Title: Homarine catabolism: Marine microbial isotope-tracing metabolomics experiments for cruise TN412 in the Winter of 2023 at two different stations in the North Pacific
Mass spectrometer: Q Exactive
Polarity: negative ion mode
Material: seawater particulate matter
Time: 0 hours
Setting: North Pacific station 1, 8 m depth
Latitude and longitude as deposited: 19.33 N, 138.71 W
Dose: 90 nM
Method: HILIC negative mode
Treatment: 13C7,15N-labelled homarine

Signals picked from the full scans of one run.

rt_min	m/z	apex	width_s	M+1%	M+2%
13.60	196.935	3.7e4	10	-	-
13.61	145.013	1.2e5	7	-	-
13.61	180.958	8.8e4	64	-	-
13.61	228.070	5.3e4	34	-	-
13.61	159.029	5.1e4	14	-	-
13.61	96.019	3.8e4	6	-	-
13.61	115.920	3.3e4	18	-	-
13.63	83.024	1.6e5	4	-	-
13.63	109.040	1.5e5	3	-	-
13.63	101.023	1.1e5	15	-	-
13.63	65.013	7.8e4	6	-	-
13.63	61.027	6.9e4	22	-	-
13.63	92.024	6.3e4	14	-	-
13.63	284.268	4.8e4	20	-	-
13.64	177.040	1.8e5	11	-	-
13.64	167.057	3.9e4	21	-	-
13.67	288.887	4.2e4	31	-	-
13.67	148.961	3.8e4	20	-	-
13.69	78.918	1.5e5	3	-	-
13.69	249.970	1.4e5	8	-	-
13.69	146.965	1.2e5	13	-	-
13.69	135.970	3.6e4	65	-	-
13.71	95.975	4.9e4	16	-	-
13.72	151.039	2.9e4	7	-	-
13.74	283.629	3.9e4	10	-	-
13.75	214.082	1.7e5	14	-	-
13.77	74.993	9.4e4	109	-	-
13.77	144.975	5.0e4	55	-	-
13.77	310.878	4.6e4	11	-	-
13.78	235.121	4.9e4	27	-	-
13.80	146.024	4.4e4	61	-	-
13.83	61.027	7.2e4	7	-	-
13.85	328.880	9.5e4	119	-	-
13.85	314.886	5.3e4	9	-	-
13.85	61.010	4.0e4	12	-	-
13.86	334.897	5.4e4	43	-	-
13.86	199.170	3.7e4	13	-	-
13.88	61.036	7.0e4	37	-	-
13.88	238.889	3.8e4	20	-	-
13.88	138.940	2.7e4	10	-	-
